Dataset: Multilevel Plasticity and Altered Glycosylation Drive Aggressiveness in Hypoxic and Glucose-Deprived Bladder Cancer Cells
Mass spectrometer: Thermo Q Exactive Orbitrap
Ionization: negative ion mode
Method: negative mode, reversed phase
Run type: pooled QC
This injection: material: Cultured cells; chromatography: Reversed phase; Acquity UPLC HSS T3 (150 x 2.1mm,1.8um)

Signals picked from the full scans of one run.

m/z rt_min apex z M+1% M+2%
146.9613 8.56 4.2e5 1 18 27
271.2288 8.56 3.3e5 - - -
277.1817 8.56 1.5e5 - - -
177.9027 8.56 7.5e4 - - -
552.3690 8.56 5.9e4 - - -
319.1924 8.56 5.4e4 - - -
327.9223 8.56 5.1e4 - - -
297.2444 8.58 2.7e5 1 23 -
163.8970 8.58 1.3e5 - - -
833.6119 8.58 5.3e4 - - -
276.9248 8.58 4.8e4 - - -
790.5998 8.60 6.9e4 - - -
118.9917 8.60 3.1e4 - - -
181.9892 8.63 2.3e5 - - -
550.3537 8.63 6.8e4 - - -
315.0412 8.63 6.2e4 - - -
168.0022 8.63 5.8e4 - - -
201.1133 8.63 3.2e4 - - -
197.9631 8.65 4.0e5 - - -
243.1971 8.65 9.8e4 - - -
103.9756 8.65 5.7e4 - - -
155.0206 8.67 7.1e4 - - -
144.1104 8.67 4.1e4 - - -
234.1584 8.67 3.5e4 - - -
261.1868 8.69 7.0e4 - - -
132.9910 8.72 5.1e5 - - -
198.9076 8.72 1.5e5 - - -
762.5097 8.72 4.6e4 - - -
165.8941 8.72 4.3e4 - - -
807.5527 8.72 3.2e4 - - -
788.5840 8.72 3.1e4 - - -
830.5952 8.74 4.0e5 1 50 29
201.8495 8.74 3.3e5 - - -
166.9933 8.74 2.0e5 - - -
742.5421 8.74 2.0e5 - - -
719.5375 8.74 1.6e5 - - -
203.8463 8.74 1.3e5 - - -
132.9954 8.74 7.7e4 - - -
222.8563 8.74 5.3e4 - - -
221.0822 8.74 4.5e4 - - -
129.9905 8.76 4.4e5 - - -
144.9228 8.76 4.0e5 - - -
790.5630 8.76 1.4e5 1 52 -
313.1518 8.76 1.2e5 - - -
344.1048 8.76 9.7e4 - - -
117.0198 8.76 7.8e4 - - -
852.5795 8.76 6.3e4 1 65 -
224.8560 8.76 5.4e4 - - -
89.3994 8.76 4.4e4 - - -
92.0244 8.76 3.2e4 - - -
329.1294 8.78 5.1e5 - - -
802.5637 8.78 4.2e5 1 47 -
267.1586 8.78 1.8e5 - - -
166.0401 8.78 1.6e5 - - -
205.1599 8.78 1.6e5 - - -
346.1196 8.78 1.4e5 - - -
149.0090 8.78 1.1e5 - - -
828.5797 8.78 9.1e4 - - -
319.1004 8.78 8.8e4 - - -
397.1168 8.78 8.2e4 - - -
103.9723 8.78 7.6e4 - - -
158.0276 8.78 4.5e4 - - -
145.9231 8.78 4.4e4 - - -
724.5240 8.78 3.4e4 - - -
480.3112 8.81 2.8e5 1 23 -
750.5316 8.81 2.2e5 - - -
450.3007 8.81 9.2e4 - - -
347.1727 8.83 2.8e5 - - -
261.1504 8.83 1.0e5 - - -
257.2130 8.83 1.0e5 - - -
211.9468 8.83 9.2e4 - - -
131.9884 8.83 4.4e4 - - -
229.9697 8.85 2.0e5 - - -
213.9958 8.85 1.1e5 - - -
872.5668 8.85 4.5e4 - - -
118.0402 8.85 3.0e4 - - -
291.1611 8.88 4.9e4 - - -
219.0513 8.88 4.7e4 - - -
151.9575 8.88 4.1e4 - - -
850.5649 8.88 3.5e4 - - -
295.2287 8.90 2.0e5 1 19 -
751.5343 8.90 1.1e5 - - -
101.9799 8.90 7.8e4 - - -
182.9622 8.90 4.7e4 - - -
854.5941 8.90 4.4e4 - - -
283.2288 8.90 4.3e4 - - -
791.6023 8.90 4.0e4 - - -
146.9826 8.90 3.2e4 - - -
568.3642 8.92 1.3e5 - - -
826.5638 8.92 6.9e4 - - -
182.9958 8.94 6.6e4 - - -
824.5471 8.94 4.6e4 - - -
815.5570 8.94 4.5e4 - - -
327.2555 8.94 3.3e4 - - -
257.1766 8.94 3.1e4 - - -
184.9270 8.94 3.0e4 - - -
299.2600 8.97 3.2e5 1 21 -
182.9299 8.97 7.6e4 - - -
130.9963 8.97 3.7e4 - - -
346.9551 8.97 3.5e4 - - -
146.9179 8.97 3.2e4 - - -
264.1614 8.99 9.9e4 - - -
134.0465 8.99 7.7e4 - - -
167.9366 8.99 3.2e4 - - -
250.0563 9.01 3.2e5 - - -
174.0016 9.01 2.5e5 - - -
774.5315 9.01 8.1e4 - - -
344.9580 9.01 4.7e4 - - -
119.9252 9.01 4.0e4 - - -
248.9611 9.01 4.0e4 - - -
145.0151 9.01 3.5e4 - - -
136.0621 9.03 2.0e5 - - -
720.5405 9.03 7.0e4 - - -
112.9800 9.03 6.6e4 - - -
184.9925 9.03 6.0e4 - - -
104.9529 9.03 5.0e4 - - -
130.9566 9.03 4.7e4 - - -
106.0401 9.03 4.2e4 - - -
249.1501 9.06 2.0e5 - - -
171.9466 9.06 1.0e5 - - -
282.0628 9.06 9.5e4 - - -
131.0356 9.06 7.6e4 - - -
378.9193 9.06 3.7e4 - - -
235.9540 9.06 3.1e4 - - -
154.0140 9.06 2.9e4 - - -
109.0510 9.08 4.3e5 - - -
182.0681 9.08 2.5e5 - - -
258.1506 9.08 1.5e5 - - -
182.9725 9.08 8.9e4 - - -
118.9174 9.10 4.7e5 - - -
121.9432 9.10 1.3e5 - - -
182.9801 9.10 1.1e5 - - -
249.1866 9.10 4.8e4 - - -
192.8402 9.10 4.8e4 - - -
218.8767 9.10 4.6e4 - - -
116.9321 9.10 3.6e4 - - -
200.0618 9.10 3.4e4 - - -
112.9911 9.12 1.1e5 - - -
146.9747 9.12 8.1e4 - - -
157.0112 9.12 6.0e4 - - -
130.9995 9.12 5.2e4 - - -
123.0192 9.12 3.3e4 - - -
182.9815 9.15 9.2e4 - - -
263.2024 9.15 7.7e4 - - -
377.2741 9.15 6.2e4 - - -
293.1766 9.15 3.6e4 - - -
180.9727 9.15 3.2e4 - - -
187.0611 9.15 3.2e4 - - -
342.9610 9.15 3.0e4 - - -
245.8953 9.17 8.9e4 - - -
183.0541 9.17 5.0e4 - - -
775.5346 9.17 4.1e4 - - -
188.0168 9.17 2.9e4 - - -
297.2443 9.19 5.0e5 1 21 -
119.9461 9.19 3.5e5 - - -
112.9778 9.19 1.4e5 - - -
146.9551 9.19 1.0e5 - - -
216.8809 9.19 6.8e4 - - -
333.2213 9.19 5.7e4 - - -
131.0003 9.19 4.8e4 - - -
736.5255 9.19 4.1e4 - - -
739.5367 9.19 3.7e4 - - -
161.8843 9.19 3.2e4 - - -
243.8999 9.21 2.4e5 - - -
182.9755 9.21 1.8e5 - - -
213.1861 9.21 1.6e5 - - -
585.3543 9.21 1.5e5 1 31 -
225.1863 9.21 1.3e5 - - -
182.9968 9.21 1.1e5 - - -
558.3349 9.21 8.6e4 - - -
190.8427 9.21 5.5e4 - - -
176.8745 9.21 5.5e4 - - -
251.1331 9.21 4.8e4 - - -
189.8615 9.21 3.8e4 - - -
228.9758 9.21 3.1e4 - - -
146.9822 9.21 2.9e4 - - -
221.8426 9.24 3.8e4 - - -
156.0296 9.24 3.5e4 - - -
219.8456 9.26 4.5e4 - - -
198.8505 9.26 3.6e4 - - -
259.8169 9.28 1.9e5 - - -
213.8795 9.28 6.4e4 - - -
253.8274 9.28 4.8e4 - - -
183.0155 9.28 4.2e4 - - -
256.8226 9.28 3.7e4 - - -
205.1598 9.28 3.1e4 - - -
155.0707 9.28 3.0e4 - - -
257.8199 9.31 5.4e5 - - -
255.8228 9.31 5.2e5 - - -
358.9737 9.31 9.1e4 - - -
201.9060 9.31 9.0e4 - - -
356.9767 9.31 5.8e4 - - -
257.2129 9.33 7.8e4 - - -
506.3263 9.33 6.0e4 - - -
360.9711 9.33 4.8e4 - - -
211.1340 9.33 4.5e4 - - -
228.9900 9.33 4.4e4 - - -
258.8197 9.33 3.4e4 - - -
243.1970 9.33 3.0e4 - - -
171.8311 9.35 5.1e5 - - -
